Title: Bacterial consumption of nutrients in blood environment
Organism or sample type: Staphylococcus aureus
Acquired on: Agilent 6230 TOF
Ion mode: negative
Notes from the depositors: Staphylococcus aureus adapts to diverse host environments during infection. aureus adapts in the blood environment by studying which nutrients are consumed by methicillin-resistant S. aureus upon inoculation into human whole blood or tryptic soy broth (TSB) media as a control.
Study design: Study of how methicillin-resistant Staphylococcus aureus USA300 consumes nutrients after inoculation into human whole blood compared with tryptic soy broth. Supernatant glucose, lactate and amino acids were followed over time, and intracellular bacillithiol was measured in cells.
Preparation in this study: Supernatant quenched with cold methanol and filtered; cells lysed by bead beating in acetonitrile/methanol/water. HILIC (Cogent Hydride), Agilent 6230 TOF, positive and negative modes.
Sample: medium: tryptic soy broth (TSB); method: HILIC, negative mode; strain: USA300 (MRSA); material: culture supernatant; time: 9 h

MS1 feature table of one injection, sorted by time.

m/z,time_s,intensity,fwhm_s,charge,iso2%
630.817,99,1.3e4,4,-,-
294.994,99,1.2e4,7,-,-
640.216,99,9.8e3,6,-,-
271.008,99,9.5e3,8,-,-
843.251,99,7.6e3,4,-,-
124.955,99,7.5e3,9,-,-
654.230,99,7.3e3,6,-,-
90.027,99,7.1e3,4,-,-
561.172,99,6.5e3,5,-,-
572.990,100,4.2e4,7,-,-
555.177,100,3.5e4,9,-,-
380.041,100,2.0e4,8,-,-
1057.883,100,1.9e4,14,-,-
1017.973,100,1.7e4,7,-,-
1056.939,100,1.4e4,8,-,-
656.951,100,1.2e4,5,-,-
670.969,100,1.1e4,4,-,-
776.909,100,1.0e4,4,-,-
790.926,100,9.7e3,4,-,-
245.018,100,8.8e3,4,-,-
434.863,100,6.5e3,4,-,-
495.141,101,3.5e4,4,1,52
456.114,101,3.4e4,8,-,-
345.043,101,3.4e4,6,-,-
558.974,101,3.2e4,7,-,-
475.014,101,2.5e4,8,-,-
278.990,101,2.1e4,4,-,-
375.055,101,1.5e4,5,-,-
496.072,101,1.2e4,5,-,-
499.127,101,1.1e4,4,-,-
692.950,101,1.1e4,6,-,-
568.175,101,9.2e3,7,-,-
678.936,101,8.8e3,5,-,-
156.924,101,7.6e3,9,-,-
569.246,101,7.5e3,7,-,-
249.964,101,7.5e3,8,-,-
577.138,101,6.1e3,4,-,-
395.061,102,3.1e4,5,-,-
719.082,102,2.1e4,6,-,-
460.998,102,1.8e4,9,-,-
381.057,102,1.8e4,5,-,-
394.057,102,1.7e4,7,-,-
703.227,102,1.6e4,7,-,-
685.301,102,1.5e4,4,-,-
717.240,102,1.5e4,6,-,-
377.038,102,1.5e4,9,-,-
839.040,102,1.2e4,5,-,-
705.064,102,1.1e4,4,-,-
569.170,102,1.1e4,6,-,-
733.097,102,1.1e4,4,-,-
635.122,102,1.1e4,5,-,-
211.066,102,1.1e4,5,-,-
594.976,102,9.7e3,5,-,-
303.026,102,8.4e3,6,-,-
379.028,103,4.4e4,5,-,-
266.968,103,3.1e4,5,-,-
154.927,103,2.2e4,12,-,-
621.107,103,1.8e4,6,-,-
363.022,103,1.8e4,11,-,-
398.103,103,1.4e4,9,-,-
607.092,103,1.0e4,4,-,-
580.958,103,7.6e3,4,-,-
554.178,103,5.3e3,6,-,-
465.171,104,2.3e4,6,-,-
317.049,104,2.3e4,7,-,-
155.865,104,2.2e4,14,-,-
209.807,104,2.1e4,13,-,-
715.278,104,2.0e4,9,1,-
433.183,104,1.9e4,12,-,-
423.129,104,1.8e4,7,-,-
600.248,104,1.8e4,7,-,-
466.153,104,1.8e4,5,-,-
336.051,104,1.8e4,11,-,-
207.810,104,1.5e4,13,-,-
537.141,104,1.5e4,8,-,-
193.068,104,1.4e4,8,-,-
630.193,104,1.2e4,5,-,-
480.176,104,1.1e4,5,-,-
211.804,104,9.6e3,10,-,-
351.087,104,8.4e3,4,-,-
445.138,104,6.8e3,6,-,-
457.165,105,4.5e4,5,-,-
337.071,105,3.4e4,6,-,-
261.104,105,3.3e4,5,-,-
153.867,105,3.2e4,14,-,-
556.224,105,3.1e4,7,-,-
301.022,105,2.6e4,4,-,-
187.018,105,2.5e4,6,-,-
337.111,105,2.4e4,5,-,-
464.191,105,2.3e4,7,-,-
491.177,105,2.2e4,5,-,-
299.078,105,1.7e4,6,-,-
443.185,105,1.6e4,5,-,-
287.002,105,1.6e4,16,-,-
439.136,105,1.5e4,4,-,-
523.131,105,1.4e4,4,-,-
597.285,105,1.4e4,7,-,-
324.095,105,1.0e4,4,-,-
475.171,105,1.0e4,6,-,-
102.956,105,5.9e3,4,-,-
478.208,106,3.2e4,7,-,-
298.138,106,2.1e4,6,-,-
201.801,106,2.0e4,7,-,-
84.976,106,1.1e4,13,-,-
481.161,106,9.9e3,9,-,-
1053.871,107,3.0e4,15,-,-
374.145,107,2.0e4,5,-,-
290.087,107,1.9e4,9,-,-
160.841,107,1.6e4,8,-,-
232.765,107,1.6e4,4,-,-
202.093,107,1.6e4,4,-,-
96.921,107,1.2e4,4,-,-
490.170,107,1.0e4,4,-,-
193.815,107,7.8e3,4,-,-
265.058,108,4.6e4,10,-,-
195.049,108,3.5e4,4,-,-
429.160,108,3.4e4,5,-,-
173.055,108,2.6e4,7,-,-
601.253,108,9.0e3,14,-,-
610.190,108,7.1e3,5,-,-
94.980,109,4.7e4,4,-,-
486.086,109,4.7e4,3,-,-
844.240,109,3.3e4,3,-,-
329.060,109,2.7e4,12,-,-
194.012,109,2.3e4,4,-,-
138.979,109,2.1e4,5,-,-
953.348,109,2.1e4,4,1,-
882.278,109,1.7e4,4,-,-
79.957,109,7.1e3,9,-,-
1080.355,110,4.5e4,3,-,-
599.124,110,2.7e4,8,-,-
315.055,110,2.5e4,5,-,-
382.099,110,2.3e4,6,-,-
856.227,110,2.0e4,5,1,-
316.035,110,1.9e4,15,-,-
687.181,110,1.3e4,4,-,-
271.032,110,9.6e3,4,-,-
386.034,111,3.3e4,10,-,-
698.227,111,3.2e4,6,1,-
238.986,111,3.0e4,11,-,-
115.920,111,2.4e4,11,-,-
568.165,111,2.3e4,8,1,-
362.932,111,2.1e4,13,-,-
541.155,111,2.0e4,12,-,-
168.985,111,1.9e4,10,-,-
142.928,111,1.8e4,11,-,-
436.148,111,1.6e4,11,-,-
670.171,111,1.4e4,8,-,-
613.142,111,1.4e4,7,-,-
664.253,111,1.3e4,6,-,-
566.214,111,1.3e4,5,-,-
476.108,111,1.1e4,5,-,-
116.926,111,7.4e3,10,-,-
521.201,111,6.1e3,5,-,-
351.069,111,5.9e3,6,-,-
738.221,111,5.5e3,4,-,-
992.266,112,4.1e4,7,1,17
360.033,112,3.5e4,9,-,-
266.966,112,3.3e4,12,-,-
442.095,112,2.8e4,6,-,-
1090.243,112,2.2e4,6,1,-
585.106,112,1.9e4,5,-,-
444.089,112,1.3e4,7,-,-
796.207,112,1.1e4,5,-,-
658.172,112,1.1e4,8,-,-
491.230,112,9.7e3,8,-,-
534.126,112,9.3e3,7,-,-
644.058,112,9.1e3,5,-,-
601.170,112,8.4e3,5,-,-
1112.224,112,8.2e3,5,-,-
614.155,112,7.5e3,6,-,-
141.923,112,6.8e3,10,-,-
223.042,112,6.7e3,8,-,-
1014.143,112,6.7e3,4,-,-
640.223,112,6.3e3,11,-,-
514.119,112,5.4e3,5,-,-
681.250,112,5.3e3,11,-,-
173.009,112,5.3e3,9,-,-
1065.925,113,2.2e4,10,1,-
423.019,113,1.2e4,5,-,-
439.122,113,1.0e4,8,-,-
505.245,113,9.6e3,6,-,-
375.110,113,9.0e3,7,-,-
240.999,113,7.1e3,13,-,-
124.956,113,5.7e3,9,-,-
344.036,113,5.6e3,4,-,-
409.144,114,4.0e4,13,1,-
136.862,114,3.1e4,6,-,-
525.142,114,3.0e4,6,-,-
501.139,114,2.3e4,8,1,-
642.971,114,1.8e4,11,-,-
544.994,114,1.7e4,10,-,-
364.944,114,1.6e4,13,-,-
197.894,114,1.1e4,11,-,-
267.056,114,9.8e3,9,-,-
447.021,114,7.8e3,8,-,-
193.025,114,7.4e3,12,-,-
723.277,114,6.9e3,9,-,-
458.012,114,6.8e3,6,-,-
644.164,114,6.2e3,10,-,-
